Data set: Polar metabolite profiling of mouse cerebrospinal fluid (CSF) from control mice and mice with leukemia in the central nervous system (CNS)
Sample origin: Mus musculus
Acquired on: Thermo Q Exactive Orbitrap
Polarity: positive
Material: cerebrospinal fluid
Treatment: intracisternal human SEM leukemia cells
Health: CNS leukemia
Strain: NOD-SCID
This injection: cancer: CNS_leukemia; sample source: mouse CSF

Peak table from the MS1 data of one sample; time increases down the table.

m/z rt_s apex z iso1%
331.064 437 3.8e5 - -
421.097 437 3.7e5 - -
204.067 437 3.6e5 - -
327.118 437 3.6e5 - -
123.096 437 3.5e5 - -
291.081 437 3.4e5 - -
376.134 437 3.3e5 - -
328.065 437 3.2e5 - -
136.039 437 3.1e5 - -
372.091 437 3.0e5 - -
120.101 437 3.0e5 - -
199.071 438 2.4e6 - -
233.065 438 2.3e6 - -
306.081 438 1.8e6 - -
345.081 438 1.1e6 - -
175.071 438 1.0e6 - -
185.055 438 9.8e5 - -
361.075 438 9.6e5 - -
255.049 438 9.5e5 - -
168.085 438 7.5e5 - -
289.091 438 6.5e5 - -
391.086 438 6.3e5 - -
371.053 438 6.0e5 - -
151.050 438 5.9e5 - -
187.107 438 5.9e5 - -
348.128 438 5.7e5 - -
121.062 438 5.5e5 - -
434.128 438 5.5e5 - -
194.066 438 5.4e5 - -
195.061 438 5.2e5 - -
171.040 438 5.0e5 - -
428.139 438 5.0e5 - -
298.091 438 4.6e5 - -
357.092 438 4.2e5 - -
154.097 438 4.1e5 - -
268.081 438 3.6e5 - -
133.069 438 3.5e5 - -
328.102 438 3.4e5 - -
348.091 438 3.1e5 - -
371.107 438 2.9e5 - -
137.034 440 1.5e6 - -
394.133 440 7.6e5 - -
140.034 440 7.4e5 - -
452.139 440 5.0e5 - -
388.106 440 5.0e5 - -
347.060 440 4.4e5 - -
389.070 440 3.4e5 - -
116.104 440 3.2e5 - -
116.066 441 9.8e5 - -
121.076 441 6.0e5 - -
242.124 441 5.5e5 - -
345.128 441 4.3e5 - -
390.102 441 4.3e5 - -
275.075 441 3.7e5 - -
116.076 441 3.4e5 - -
326.107 443 9.0e5 - -
121.087 443 6.5e5 - -
241.117 443 5.5e5 - -
117.067 443 4.9e5 - -
520.129 443 4.1e5 - -
318.081 443 3.0e5 - -
70.065 445 2.2e6 - -
168.065 445 2.0e6 - -
122.089 445 6.4e5 - -
157.097 445 5.9e5 - -
320.133 445 5.3e5 - -
163.111 445 4.3e5 - -
84.064 445 3.9e5 - -
329.133 445 3.6e5 - -
207.098 445 3.5e5 - -
161.055 445 3.4e5 - -
217.118 445 3.3e5 - -
177.066 445 2.7e5 - -
123.084 446 6.9e5 - -
194.102 446 5.8e5 - -
354.139 446 5.0e5 - -
116.107 446 4.6e5 - -
293.086 446 3.6e5 - -
214.118 446 3.0e5 - -
203.066 448 7.5e5 - -
322.076 449 1.7e6 - -
384.152 449 1.7e6 - -
367.049 449 8.7e5 - -
228.195 449 4.4e5 - -
390.119 449 3.5e5 - -
415.134 449 2.1e5 - -
300.070 451 1.8e6 1 13
402.057 451 1.4e6 1 22
382.133 451 1.3e6 - -
289.072 451 4.4e5 - -
263.087 451 4.4e5 - -
172.116 451 4.2e5 - -
375.091 451 4.1e5 - -
230.077 451 3.5e5 - -
412.144 451 3.4e5 - -
431.383 451 2.4e5 - -
179.081 453 2.4e6 - -
166.049 453 1.7e6 - -
138.055 453 1.5e6 - -
113.034 453 1.1e6 - -
